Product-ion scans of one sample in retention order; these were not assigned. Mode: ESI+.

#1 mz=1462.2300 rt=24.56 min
1445.2251:23 1443.3630:8 1429.4904:22 1428.2485:11 1427.2736:100 1413.1112:77 1402.8040:9 1339.2568:75 1338.2753:8 1325.1614:69 1324.2034:22 1251.2126:46 1250.2897:13 1249.2592:7 1237.2089:41 1236.4827:23 1234.8628:8 1176.2742:18 1163.2828:8 1162.1411:10 1149.0820:14 969.0924:8

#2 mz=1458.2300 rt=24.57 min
1441.3937:6 1440.6078:5 1425.2670:7 1424.5590:4 1423.2177:32 1409.1360:33 1351.9274:2 1351.2555:36 1350.5331:10 1336.0410:3 1335.1340:100 1321.1761:29 1261.2014:5 1247.2158:16 1233.0973:11 1173.2233:3 1159.1007:4

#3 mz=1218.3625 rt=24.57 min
1200.9460:12 1200.0278:8 1183.2300:6 1182.3207:6 1130.1307:22 1056.4302:12 519.2126:29 505.2145:8 503.1250:34 445.1293:100 429.1573:77 415.1941:10 371.0730:99 358.9810:14 355.0564:100 341.1550:38 327.0483:10 325.1263:19 285.1169:6 281.1190:19 269.0309:9 267.0323:11

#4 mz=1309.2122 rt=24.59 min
1294.2841:38 1293.5510:13 1278.7882:2 1278.1305:100 1276.7197:4 1190.2338:38 1189.3458:9 1188.4719:4 1116.2870:6 1115.2262:2 1102.1603:6 1101.3737:3

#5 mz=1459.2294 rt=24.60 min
1444.4449:38 1443.5247:22 1428.4053:50 1427.1829:14 1426.3934:29 1425.2014:14 1412.4302:73 1394.5205:11 1393.3676:15 1371.2863:17 1353.5500:16 1338.4614:11 1324.3350:100 1322.8370:32 1265.2850:30 1250.1937:67 1239.1940:18 1236.2301:14 1072.9041:21 1027.2902:11 940.0820:15 745.2550:17

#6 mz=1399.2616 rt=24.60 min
1383.1085:7 1367.2847:8 1365.2648:12 1351.2225:23 1350.6007:8 1293.2147:46 1292.4622:15 1291.1525:4 1277.2217:100 1276.4769:29 1275.4813:6 1263.1466:18 1261.9171:4 1202.9453:3 1189.1233:25 1188.1927:11 1175.0889:10 1174.3748:4 1115.1113:4 1101.1587:6 1100.2146:4 1087.0349:4

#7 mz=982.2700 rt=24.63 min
417.0338:22 415.0359:30 361.0258:37 360.0281:33 359.0278:77 357.0678:38 356.0699:37 355.0694:76 343.0159:30 342.0174:30 341.0173:71 301.0580:22 300.0615:26 299.0612:83 285.0092:36 283.0477:26 282.0509:33 281.0505:95 239.0945:41 225.0426:68 221.0841:100 149.0447:99

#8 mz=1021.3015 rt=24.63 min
1003.2540:100 991.7526:45 983.8639:60 978.9787:60 977.4802:81 963.6916:90 961.9801:97 951.3460:32 945.0580:37 928.1193:40 913.9022:37 904.8854:34 894.0312:48 803.0934:31 799.0194:44 721.4068:61 663.8616:81 662.4981:53 635.6555:38 623.1893:49 595.5356:38 452.0874:38

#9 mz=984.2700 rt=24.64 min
417.0344:30 361.0257:52 359.0282:45 357.0670:54 356.0693:41 355.0693:46 343.0158:51 342.0173:33 341.0170:45 301.0580:48 300.0619:37 299.0610:57 285.0087:27 283.0476:45 282.0508:40 281.0503:65 239.0943:32 225.0426:57 223.0805:31 222.0838:33 221.0838:85 149.0446:100

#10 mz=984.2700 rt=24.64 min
967.3115:27 507.1003:40 506.1223:48 505.1469:91 504.1564:36 503.1332:28 433.0791:31 432.1017:42 431.1047:100 430.1326:59 429.0867:56 358.1032:16 357.0766:43 356.0791:29 355.1097:33 343.0297:27 342.0446:13 341.0234:19 299.0525:15 283.0688:48 282.0641:32 281.0726:56

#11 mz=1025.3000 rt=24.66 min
1008.1778:96 1007.3643:100 997.8566:59 995.7676:31 988.8277:12 978.8673:63 964.8274:29 963.7104:65 963.0964:42 937.2916:41 923.9439:27 907.3006:42 804.1309:22 767.6859:30 743.0919:64 709.5149:12 692.6418:28 607.6920:85 507.4756:73 504.3373:19 503.1042:25 471.4998:18

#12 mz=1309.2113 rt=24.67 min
1294.5016:3 1293.1483:87 1292.0570:12 1278.6022:2 1277.2798:100 1276.4519:35 1222.1628:7 1203.3037:9 1202.4836:5 1189.2388:52 1188.5598:20 1187.3522:5 1115.1793:11 1101.2416:7 1100.5084:3 1027.1266:3 1026.0518:2 1012.6088:2

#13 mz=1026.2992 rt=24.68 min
851.9981:25 548.5544:23 441.7571:23 415.0363:42 407.2340:28 360.0251:51 359.0287:72 356.0710:44 355.0690:100 342.0256:25 341.0184:95 326.9665:28 300.0650:30 299.0613:89 285.0105:55 282.0508:34 281.0504:94 266.9994:35 225.0418:75 223.0637:34 221.0842:87 149.0444:100

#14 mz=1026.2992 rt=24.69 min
1009.1373:28 994.2792:12 939.1500:29 671.1673:12 563.2504:16 504.1689:39 503.1163:34 490.2044:16 430.1968:57 429.1846:79 416.0947:41 415.0206:32 358.9552:17 356.0811:72 355.0323:100 342.0682:17 341.0812:64 324.8939:10 299.1353:17 282.1305:39 281.1445:76 267.1569:16

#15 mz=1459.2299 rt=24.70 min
1442.8834:58 1425.2998:72 1424.2052:19 1412.1200:11 1411.3317:56 1404.0454:9 1400.2240:9 1371.8021:16 1370.9248:14 1337.2717:100 1336.6127:44 1335.3337:23 1323.2015:84 1322.2738:12 1275.3000:15 1249.1478:63 1248.1669:31 1235.0076:47 1130.1116:16 1115.5573:14 1041.2450:13 402.0370:14

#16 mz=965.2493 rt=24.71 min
949.0695:17 947.9965:100 946.8421:76 929.9590:38 929.0748:22 920.7491:30 907.8156:26 906.6956:31 905.5863:25 904.7516:15 879.4841:17 878.1578:22 877.1427:80 803.1851:19 744.1556:24 743.0126:53 733.5951:15 721.6155:16 691.7874:15 609.1507:16 446.6734:16 281.2194:13

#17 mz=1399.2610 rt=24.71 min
1382.3619:11 1381.0569:4 1366.3824:7 1365.4818:6 1364.2327:33 1350.3772:35 1349.4486:7 1311.1425:5 1292.2874:41 1291.3115:18 1276.2772:100 1275.4713:38 1262.2897:31 1261.2372:4 1202.3182:7 1188.2192:28 1187.3408:8 1174.1793:9 1173.1176:4 1114.3208:6 1113.2810:4 1100.1714:7

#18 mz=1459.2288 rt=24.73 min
1442.1475:12 1426.1122:9 1425.0647:3 1424.2566:42 1423.1931:7 1410.2938:15 1409.5381:5 1352.3242:23 1351.4586:8 1337.1442:3 1336.1375:100 1322.1713:18 1321.2714:2 1262.3295:14 1261.2249:8 1248.1598:16 1247.2800:4 1234.1826:7

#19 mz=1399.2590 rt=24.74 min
1384.3981:10 1383.4220:6 1368.3785:9 1367.6337:8 1366.1467:26 1352.1913:38 1351.1099:5 1313.3610:6 1294.2028:33 1293.4301:14 1279.1548:3 1278.2708:100 1277.5763:42 1276.3970:10 1264.2091:26 1263.1830:6 1190.2933:17 1189.2312:8 1188.3361:5 1176.2701:7 1175.4495:3 1116.0297:6

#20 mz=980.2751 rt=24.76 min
475.0052:11 429.0884:26 418.9939:6 415.0357:53 400.9838:19 359.0275:81 355.0693:95 344.9757:18 341.0172:86 326.9641:8 299.0611:90 295.1018:6 285.0089:35 281.0504:100 266.9982:10 239.0943:36 225.0426:57 221.0840:97 207.0324:11 167.0548:13 149.0447:86 147.0655:16

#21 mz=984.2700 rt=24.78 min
967.2705:44 507.1906:51 506.1248:52 505.2094:98 504.1441:48 503.1972:35 433.1703:37 432.1893:79 431.1059:100 430.1021:82 429.1566:67 359.1479:18 357.2039:54 356.1126:27 355.0932:40 343.0417:23 341.0682:29 301.0852:23 299.1019:23 283.0810:54 282.0842:36 281.1122:81

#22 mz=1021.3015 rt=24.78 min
1005.5966:16 1003.0993:17 1000.4189:43 985.6990:100 979.8751:56 977.4327:13 973.7642:18 972.6868:12 964.0207:24 961.9329:17 719.6712:13 703.7173:31 693.4949:14 688.6577:13 677.3089:35 675.6430:19 663.7679:13 662.4748:9 470.5399:11 423.0750:37 385.3229:34 336.8532:25

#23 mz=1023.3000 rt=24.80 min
1011.7556:76 1005.8223:45 1000.4910:76 996.9960:88 982.6459:43 963.9471:56 963.0156:81 951.0173:77 938.9872:43 895.2497:98 854.9277:94 851.3394:83 826.1953:100 664.5561:36 621.6137:47 595.2503:53 593.7071:48 585.5723:43 573.5770:37 435.3723:42 379.0258:65 339.1082:51

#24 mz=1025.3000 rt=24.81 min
1007.4200:62 1005.8104:47 994.5499:51 989.8724:62 966.0316:57 938.1026:57 937.1733:100 919.3343:50 899.4750:35 862.9943:28 803.1942:46 779.5334:31 737.3670:36 701.8850:29 699.5517:25 639.7767:25 609.1291:53 581.3627:40 544.5484:43 475.0849:38 281.2249:30 251.1992:46

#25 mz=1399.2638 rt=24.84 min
1383.0544:6 1367.2870:3 1365.1748:12 1351.2831:21 1312.1949:3 1293.1656:34 1292.0919:6 1277.9990:2 1277.0740:100 1275.5068:6 1274.5591:2 1263.2604:4 1262.5845:4 1189.1980:19 1188.3269:3 1175.2446:6 1115.1632:2 1101.1105:3

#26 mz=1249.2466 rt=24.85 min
1233.2013:27 1217.2747:100 1215.8494:4 1201.3894:5 1162.2103:3 1143.3055:6 1129.2791:28 1128.4191:6 1055.2906:5 1054.5292:2 1041.2103:6 1040.2329:2

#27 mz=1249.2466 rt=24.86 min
1232.3146:25 1231.4236:6 1216.2976:100 1215.2351:10 1200.5588:3 1161.1575:3 1142.3308:7 1128.2750:31 1127.4979:6 1054.3466:6 1053.6731:3 1040.2150:7 1039.4235:3 966.1851:3

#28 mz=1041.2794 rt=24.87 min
415.0359:30 361.0260:19 360.0278:21 359.0277:51 357.0666:42 356.0699:42 355.0696:100 344.9760:19 343.0174:19 342.0167:20 341.0175:57 300.0622:19 299.0612:78 285.0092:45 283.0476:22 282.0510:25 281.0506:81 239.0945:36 225.0426:58 222.0845:21 221.0840:97 149.0447:91

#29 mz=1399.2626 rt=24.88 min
1382.3533:8 1381.7065:5 1366.1327:10 1364.2377:21 1350.2766:21 1349.4869:6 1313.8798:2 1311.8910:2 1310.9745:12 1292.1377:49 1291.1359:10 1276.2437:100 1275.5776:41 1274.7085:6 1261.9272:22 1202.1967:3 1188.1091:23 1187.3082:8 1174.3212:7 1114.1608:3 1100.0433:7

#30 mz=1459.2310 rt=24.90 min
1445.5570:33 1442.2251:29 1417.7030:97 1411.2301:43 1404.7913:20 1400.9041:45 1397.7655:36 1386.1407:56 1372.2350:100 1369.4630:34 1263.3475:21 1249.3197:17 1242.8005:59 1235.2322:24 1140.6475:43 1056.0509:19 1046.7878:57 1012.0343:49 961.9406:31 779.9042:23 623.2775:18 599.8652:19

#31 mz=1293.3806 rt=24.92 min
1190.1273:16 520.2303:13 519.3262:24 505.2344:17 504.1127:14 503.1818:32 447.1783:36 446.2440:48 445.0945:82 431.1591:25 430.1198:20 429.1905:49 373.1744:16 372.1976:46 371.1314:75 357.1815:25 356.1477:32 355.1648:100 343.0815:14 341.0944:44 325.1325:16 281.1420:25

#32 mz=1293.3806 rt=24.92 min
1277.3022:22 1276.0066:14 1233.5758:10 1205.1740:11 889.9238:12 520.4025:21 519.2005:34 504.1154:16 503.2161:20 446.2356:53 445.1405:100 430.0748:26 429.0472:54 415.2162:16 372.2029:33 371.1154:98 356.0420:42 355.1343:71 342.0874:11 341.0085:50 325.1353:27 281.1458:14

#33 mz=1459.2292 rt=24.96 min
1442.4680:9 1441.5797:8 1429.8727:5 1424.1318:22 1416.6949:4 1410.2493:7 1371.8699:6 1370.9913:9 1370.1786:7 1352.3435:44 1351.6533:36 1350.3903:5 1337.2415:7 1336.3092:100 1335.3138:24 1322.0135:5 1265.5417:6 1261.1903:6 1248.2612:6 1187.7906:6 1174.1388:5 983.0610:5

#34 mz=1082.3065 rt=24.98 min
1065.9423:91 1065.1310:100 1056.0496:14 1040.5671:11 1037.0204:13 1025.1310:20 1023.7572:31 1023.0400:37 1009.4745:14 995.0297:15 964.0837:16 962.4014:11 921.6389:18 881.7806:17 831.6898:18 829.5825:14 814.5092:14 809.6414:14 787.2656:12 783.5618:12 553.2594:20 292.2803:17

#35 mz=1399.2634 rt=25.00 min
1384.4437:3 1382.8320:4 1368.3641:5 1366.3611:36 1364.7231:5 1352.4226:13 1351.3633:7 1341.9728:4 1312.9250:7 1294.2704:46 1293.2350:11 1292.5012:7 1278.2898:100 1277.5900:40 1276.4539:9 1264.3334:8 1263.5516:4 1190.2334:21 1189.0961:4 1175.7996:3 1116.3489:3 1028.0642:3

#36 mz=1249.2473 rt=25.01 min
1233.1334:33 1231.8828:4 1217.1578:100 1143.1494:10 1129.2665:24 1128.5297:7 1055.2271:5 1041.0836:5 1040.0673:2 967.1176:2

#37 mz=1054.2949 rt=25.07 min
416.0378:19 415.0360:35 400.9851:16 360.0287:22 359.0282:50 356.0706:55 355.0695:100 344.9763:18 342.0176:25 341.0175:55 300.0617:24 299.0616:82 285.0089:45 282.0514:28 281.0506:81 266.9994:15 239.0946:41 225.0427:65 222.0842:21 221.0842:99 207.0317:16 149.0448:78

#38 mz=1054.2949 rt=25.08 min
429.0880:12 418.9936:6 415.0360:35 400.9843:18 359.0279:50 355.0695:100 344.9759:16 341.0173:50 326.9652:8 299.0612:61 295.1024:5 285.0091:35 281.0505:70 266.9987:12 239.0945:33 225.0426:46 221.0841:77 209.0107:4 207.0320:11 167.0551:10 149.0447:60 147.0654:11

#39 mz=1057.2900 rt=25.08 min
361.0263:22 360.0276:31 359.0276:40 357.0672:41 356.0695:53 355.0693:77 343.0151:25 342.0172:26 341.0164:45 301.0582:25 300.0615:31 299.0611:67 285.0088:39 283.0476:26 282.0504:35 281.0502:69 239.0945:33 226.0420:20 225.0424:59 222.0838:26 221.0839:88 149.0446:100

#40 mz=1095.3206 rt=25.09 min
1085.6627:21 1076.0333:30 1070.9659:80 1060.8148:47 1052.5626:37 1043.1298:16 1036.4355:19 1033.1166:100 996.9139:31 933.7414:18 923.0266:69 919.2087:51 908.4377:26 870.1271:44 837.8016:29 811.6719:44 686.7338:41 665.6890:41 599.4032:20 555.5984:29 354.1761:40 307.2513:72

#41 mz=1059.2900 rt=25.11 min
361.0257:41 359.0297:32 358.0681:40 357.0667:73 356.0699:48 355.0695:53 343.0150:38 342.0175:28 341.0164:29 301.0585:40 300.0622:35 299.0612:52 285.0082:35 283.0476:46 282.0506:35 281.0503:59 239.0945:32 225.0426:60 223.0805:41 222.0842:37 221.0840:86 149.0446:100

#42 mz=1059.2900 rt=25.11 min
1042.5270:21 1041.7321:15 508.2299:14 507.1553:24 506.2155:34 505.1786:42 504.1755:20 433.1423:18 432.1424:43 431.1462:53 430.1589:32 429.1304:24 359.0983:28 358.1230:60 357.1268:100 356.1384:71 355.1479:70 343.0585:16 284.1295:18 283.0603:35 282.0866:24 281.1269:34

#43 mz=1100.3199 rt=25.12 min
1092.8790:22 1082.1663:70 1081.3555:41 1064.5571:50 1055.0918:19 1050.8544:22 997.8185:23 954.7003:20 942.0251:21 930.9375:24 929.4097:21 878.1802:43 843.0051:24 795.5891:22 761.6033:23 567.4905:24 553.0693:21 489.2039:27 429.1733:100 400.9550:27 355.2164:95 341.1355:54

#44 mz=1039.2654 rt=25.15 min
1022.7532:30 1021.9652:99 1021.0067:100 1003.4281:76 997.9324:30 996.1196:36 993.9119:34 990.8738:44 986.0374:27 981.1744:28 978.9927:54 951.2455:87 910.1000:31 909.3598:43 903.3169:66 817.2473:69 743.1343:62 622.0118:27 575.4132:31 564.5526:29 490.2916:41 446.2509:31

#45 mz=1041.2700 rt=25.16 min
1024.9581:27 1023.9395:78 1022.8942:64 1005.7233:35 997.6212:38 994.7899:18 983.7079:20 983.0454:23 981.9981:50 981.1472:100 966.6849:13 911.7191:17 852.0105:19 721.5700:18 683.7456:15 597.1360:22 503.1643:26 435.3859:22 430.1342:22 427.3045:18 397.4758:19 355.1308:25

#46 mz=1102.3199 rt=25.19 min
925.8711:20 415.0365:28 400.9838:31 360.0294:20 359.0271:73 357.0668:22 356.0721:29 355.0693:58 344.9791:22 343.0190:18 342.0183:22 341.0183:61 299.0614:80 285.0085:53 281.0506:93 239.0948:25 226.0437:19 225.0432:100 223.0624:30 222.0843:19 221.0847:87 149.0446:89

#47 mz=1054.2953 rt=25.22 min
416.0355:22 415.0364:31 360.0286:21 359.0276:54 356.0704:41 355.0692:100 344.9721:15 342.0182:17 341.0175:45 300.0623:22 299.0612:79 285.0084:41 282.0500:22 281.0501:67 266.9991:14 239.0947:28 225.0426:48 222.0842:11 221.0840:84 167.0551:12 149.0446:82 147.0643:13

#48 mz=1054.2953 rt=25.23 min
992.2816:4 429.0879:10 418.9957:6 415.0372:20 400.9837:12 359.0279:44 355.0692:100 344.9749:15 341.0172:55 299.0610:67 295.1052:5 285.0091:32 281.0501:70 266.9994:14 266.2295:4 239.0940:32 225.0425:47 221.0840:77 207.0311:13 167.0565:10 149.0445:57 147.0658:8

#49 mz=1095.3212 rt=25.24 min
1088.6207:23 1087.7667:35 1081.6989:35 1079.8881:29 1078.9915:32 1069.6315:20 1062.7996:15 1050.9420:22 1044.6108:22 1042.6866:45 1038.5531:20 1037.1508:33 1036.1350:11 1035.2461:20 1024.0714:49 981.2819:26 897.3233:60 786.8467:32 783.3564:10 748.6285:100 651.4926:40 439.7682:19

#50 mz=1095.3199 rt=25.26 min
1081.8186:44 1078.9680:29 1077.9264:100 1077.0179:30 1076.0203:96 1075.0667:80 1070.9178:21 1062.7744:25 1050.0382:28 1048.7721:34 1035.7344:25 1034.2959:22 1022.7195:29 967.6841:18 875.2358:19 861.8439:18 819.8779:18 794.6649:24 763.5096:22 523.3611:25 303.1758:28 291.2059:20

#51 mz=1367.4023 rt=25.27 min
1349.5043:16 1348.7314:19 1261.1766:36 520.0961:14 519.1969:16 503.3032:18 447.0349:35 446.1630:33 445.1697:57 431.1292:26 430.0251:43 429.1016:66 373.1624:21 372.0471:22 371.0769:83 357.0689:17 356.0983:37 355.0601:100 343.0684:13 340.9647:38 325.0668:28 281.0622:26

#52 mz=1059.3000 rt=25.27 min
361.0248:37 360.0291:29 359.0299:28 358.0667:35 357.0665:85 356.0709:57 355.0691:56 343.0146:31 301.0576:56 300.0611:44 299.0612:50 285.0097:33 283.0481:50 282.0507:41 281.0502:66 239.0958:36 225.0425:68 223.0799:37 222.0845:52 221.0841:100 151.0414:31 149.0448:81

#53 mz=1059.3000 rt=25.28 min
1042.2653:33 1041.4316:20 507.1717:19 506.0887:38 505.0999:41 504.1594:23 433.0770:15 432.0799:29 431.0414:48 430.1360:28 429.1594:25 359.0821:22 358.0306:60 357.0461:100 356.0535:71 355.0355:68 343.0894:14 284.0746:16 283.0353:29 282.0322:26 281.0156:32 269.0078:17

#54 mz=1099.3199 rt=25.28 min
1083.3525:13 1081.7429:100 1080.6339:15 1068.9766:12 1063.3456:11 1055.5951:12 1041.8446:13 1039.7869:28 1038.0492:14 1025.0831:14 1014.7015:13 1012.0410:18 1011.1331:64 981.4513:15 968.5306:22 924.0358:12 803.5057:35 798.2386:15 744.0179:12 743.2715:13 727.7823:14 592.7667:13

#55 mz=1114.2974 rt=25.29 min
429.0880:17 415.0368:23 400.9839:21 360.0284:31 359.0280:75 356.0704:43 355.0697:100 344.9764:21 342.0183:28 341.0176:74 300.0618:22 299.0615:59 285.0092:49 282.0514:21 281.0505:81 266.9995:16 239.0948:31 225.0428:69 222.0848:15 221.0843:84 149.0448:85 147.0656:14

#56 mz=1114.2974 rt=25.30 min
475.0043:6 429.0881:21 418.9950:8 415.0363:28 400.9845:21 359.0279:72 355.0696:100 344.9761:17 341.0176:73 326.9654:9 299.0613:66 285.0092:45 281.0507:74 266.9987:17 239.0947:30 225.0428:59 221.0842:82 209.0112:6 207.0322:12 167.0551:11 149.0448:65 147.0656:10

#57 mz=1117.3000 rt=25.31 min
361.0249:27 360.0280:40 359.0282:56 357.0670:43 356.0701:55 355.0693:88 343.0156:28 342.0176:34 341.0175:61 301.0576:23 300.0620:34 299.0616:67 286.0101:24 285.0085:43 283.0478:24 282.0509:39 281.0506:80 239.0947:36 225.0426:69 222.0840:30 221.0841:96 149.0448:100

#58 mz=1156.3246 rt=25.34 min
1150.5902:18 1144.1534:32 1140.1267:100 1139.1396:43 1136.7467:34 1127.9202:16 1126.5052:22 1113.7964:19 1110.6201:14 1099.4095:16 1097.3248:26 1095.4126:16 1083.0361:26 1072.1752:16 1055.6536:16 997.2003:17 994.7803:20 960.9669:18 893.7606:14 838.1343:18 822.1205:24 682.6692:18

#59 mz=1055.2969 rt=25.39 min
417.0362:17 415.0363:22 360.0270:16 359.0281:46 357.0670:35 356.0705:37 355.0693:97 343.0132:23 342.0154:19 341.0170:60 301.0575:18 300.0615:21 299.0612:79 286.0101:17 285.0092:44 282.0512:26 281.0507:90 239.0947:34 225.0424:61 223.0811:16 221.0842:100 149.0447:80

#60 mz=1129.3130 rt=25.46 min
415.0356:25 360.0283:26 359.0276:65 357.0677:31 356.0702:32 355.0694:90 343.0163:21 342.0173:24 341.0173:59 300.0616:22 299.0613:66 285.0091:45 282.0506:20 281.0505:74 266.9991:18 239.0945:41 225.0427:77 222.0846:19 221.0842:100 207.0319:16 149.0447:91 147.0654:16

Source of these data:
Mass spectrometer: LTQ Velos ETD
Method: LC-MS/MS lipidomics, positive mode
Run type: blank
Data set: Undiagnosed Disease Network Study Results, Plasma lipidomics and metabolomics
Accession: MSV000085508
